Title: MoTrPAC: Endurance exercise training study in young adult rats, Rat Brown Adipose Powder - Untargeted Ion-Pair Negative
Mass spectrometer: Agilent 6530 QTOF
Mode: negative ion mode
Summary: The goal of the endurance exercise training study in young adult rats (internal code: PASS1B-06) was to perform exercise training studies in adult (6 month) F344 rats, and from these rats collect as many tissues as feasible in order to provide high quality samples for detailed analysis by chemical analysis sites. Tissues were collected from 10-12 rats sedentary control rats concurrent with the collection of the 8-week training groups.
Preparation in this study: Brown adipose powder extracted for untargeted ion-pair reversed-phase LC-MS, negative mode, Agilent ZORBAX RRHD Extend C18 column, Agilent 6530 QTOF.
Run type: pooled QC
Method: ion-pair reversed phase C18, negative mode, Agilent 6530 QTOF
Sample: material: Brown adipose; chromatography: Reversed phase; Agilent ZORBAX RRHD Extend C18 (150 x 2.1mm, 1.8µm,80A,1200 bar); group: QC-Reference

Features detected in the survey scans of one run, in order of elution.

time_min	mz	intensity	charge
0.13	957.968	6.4e3	-
0.13	966.000	5.3e3	-
0.13	1155.979	4.3e3	-
0.17	640.953	2.2e3	-
0.17	714.869	2.1e3	-
0.22	562.978	2.7e3	-
0.22	362.292	2.4e3	-
0.23	634.885	2.5e3	-
0.23	716.934	2.2e3	-
0.23	652.907	2.0e3	-
0.25	560.955	2.2e3	-
0.25	520.959	1.9e3	-
0.33	119.036	4.5e3	-
0.33	103.041	2.5e3	-
0.37	155.072	2.3e3	-
0.38	734.911	1.9e3	-
0.43	634.913	2.4e3	-
0.43	530.911	2.2e3	-
0.45	656.940	2.4e3	-
0.45	638.965	2.4e3	-
0.47	550.950	1.9e3	-
0.48	554.883	2.5e3	-
0.48	572.942	2.3e3	-
0.50	562.985	2.3e3	-
0.52	450.921	3.0e3	-
0.52	560.953	2.2e3	-
0.52	520.967	2.0e3	-
0.52	676.933	1.8e3	-
0.53	452.914	3.3e3	-
0.53	734.903	2.1e3	-
0.55	652.908	2.2e3	-
0.55	578.928	2.1e3	-
0.58	698.930	2.2e3	-
0.58	478.972	2.2e3	-
0.58	594.935	2.2e3	-
0.58	502.940	2.0e3	-
0.60	258.990	2.8e3	-
0.60	446.902	2.0e3	-
0.62	622.967	2.9e3	-
0.62	470.883	2.2e3	-
0.63	656.949	2.4e3	-
0.65	552.886	3.3e3	-
0.65	658.930	2.7e3	-
0.65	458.927	1.9e3	-
0.65	620.915	1.9e3	-
0.67	574.952	4.4e3	1
0.68	530.904	1.8e3	-
0.68	650.928	1.8e3	-
0.70	540.925	2.0e3	-
0.75	452.914	3.2e3	-
0.75	132.924	2.3e3	-
0.75	456.928	1.9e3	-
0.77	692.921	1.9e3	-
0.80	545.006	2.3e3	-
0.80	732.928	1.9e3	-
0.81	600.954	3.2e3	-
0.81	694.905	2.1e3	-
0.83	546.986	2.2e3	-
0.86	402.970	2.7e3	-
0.88	376.924	2.4e3	-
0.90	99.926	2.6e3	-
0.90	370.916	2.5e3	-
0.90	382.984	2.0e3	-
0.90	636.886	2.0e3	-
0.91	117.929	2.2e3	-
0.91	100.933	2.0e3	-
0.93	494.936	3.3e3	-
0.95	435.955	1.9e3	-
0.95	368.153	1.9e3	-
0.95	201.957	1.8e3	-
0.96	216.854	3.4e3	-
0.96	658.936	2.5e3	-
0.98	1037.931	4.4e3	-
1.00	546.996	4.2e3	-
1.01	562.975	7.8e3	-
1.01	1038.992	7.0e3	-
1.01	899.013	7.0e3	-
1.01	1054.974	6.9e3	-
1.01	1160.981	6.5e3	-
1.01	972.972	6.0e3	-
1.01	997.987	5.9e3	1
1.01	1012.960	5.9e3	-
1.01	1178.980	5.6e3	-
1.01	956.996	5.4e3	-
1.01	1176.961	5.3e3	-
1.01	449.022	5.3e3	-
1.01	988.959	4.9e3	-
1.01	531.019	4.7e3	-
1.01	1152.959	4.6e3	-
1.01	777.020	4.6e3	-
1.01	444.979	4.1e3	-
1.01	1056.983	3.9e3	-
1.01	822.953	3.5e3	-
1.01	684.957	3.1e3	-
1.01	740.951	2.8e3	-
1.03	624.953	5.6e3	-
1.03	1191.979	5.5e3	-
1.03	904.956	4.2e3	-
1.03	1051.997	4.1e3	-
1.03	1183.497	4.1e3	-
1.03	542.951	3.6e3	-
1.03	554.026	2.9e3	-
1.03	333.046	2.7e3	-
1.05	224.018	7.2e3	-
1.06	238.988	7.8e3	-
1.06	1124.463	5.1e3	-
1.06	1051.515	4.9e3	-
1.06	965.103	3.0e3	-
1.08	928.004	7.6e3	-
1.08	935.998	7.5e3	2
1.08	1157.478	7.3e3	1
1.08	944.916	7.2e3	-
1.08	1182.501	7.1e3	-
1.08	1034.475	6.9e3	1
1.08	696.914	6.9e3	-
1.08	1059.502	6.7e3	-
1.08	862.915	6.5e3	-
1.08	969.009	6.5e3	-
1.08	985.488	6.5e3	2
1.08	817.076	6.3e3	-
1.08	420.963	6.0e3	-
1.08	735.076	5.9e3	-
1.08	1083.463	5.7e3	-
1.08	902.983	5.7e3	-
1.08	1131.950	5.4e3	-
1.08	801.103	5.4e3	-
1.08	637.101	5.1e3	-
1.08	322.989	5.1e3	-
1.08	1040.896	5.1e3	-
1.08	899.078	4.6e3	-
1.08	571.073	4.3e3	-
1.08	981.075	4.0e3	-
1.08	997.050	3.9e3	-
1.08	434.937	3.7e3	-
1.08	883.104	3.7e3	-
1.08	887.010	3.5e3	-
1.08	952.473	3.5e3	-
1.08	833.049	3.4e3	-
1.08	915.049	3.1e3	-
1.08	928.512	3.0e3	-
1.08	1094.955	3.0e3	-
1.10	156.988	5.9e3	-
1.11	1083.982	7.7e3	-
1.13	1141.502	7.7e3	-
1.13	1100.502	7.6e3	-
1.13	555.100	6.6e3	-
1.13	569.995	6.3e3	-
1.13	653.074	5.9e3	-
1.13	1010.515	5.4e3	-
1.13	473.099	4.9e3	-
1.13	719.102	4.9e3	-
1.13	391.098	4.3e3	-
1.13	501.103	4.2e3	-
1.13	927.077	3.6e3	-
1.13	914.974	3.1e3	-
1.13	1079.048	2.8e3	-
1.13	681.078	2.7e3	-
1.15	1062.001	7.1e3	-
1.15	1046.994	5.9e3	-
1.15	800.022	3.5e3	-
1.16	759.037	6.8e3	-
1.16	415.056	6.5e3	-
1.16	497.060	5.9e3	-
1.16	740.965	4.0e3	-
1.16	981.992	2.7e3	-
1.18	560.989	7.3e3	-
1.18	316.978	6.2e3	-
1.18	154.061	5.6e3	-
1.18	169.048	4.9e3	-
1.20	466.127	4.0e3	-
1.21	359.119	7.3e3	-
1.21	74.025	4.9e3	-
1.21	227.065	3.4e3	-
1.21	268.104	3.0e3	-
1.21	398.120	2.8e3	-
1.23	292.059	7.5e3	-
1.23	361.138	6.6e3	-
1.23	388.149	4.6e3	-
1.23	285.111	4.3e3	-
1.23	573.219	3.7e3	-
1.25	410.128	7.3e3	-
1.25	528.107	6.2e3	-
1.25	127.052	5.5e3	-
1.25	653.122	5.0e3	1
1.25	471.152	4.5e3	-
1.25	345.144	3.6e3	-
1.25	659.267	3.3e3	-
1.25	375.155	2.7e3	-
1.25	792.243	2.3e3	-
1.25	910.216	2.2e3	-
1.25	273.001	1.9e3	-
1.25	481.037	1.9e3	-
1.26	1013.255	7.9e3	-
1.26	150.079	7.8e3	-
1.26	758.152	7.5e3	1
1.26	839.122	6.9e3	1
1.26	1008.179	6.0e3	-
1.26	1138.267	5.8e3	-
1.26	646.048	4.9e3	-
1.26	721.180	4.7e3	-
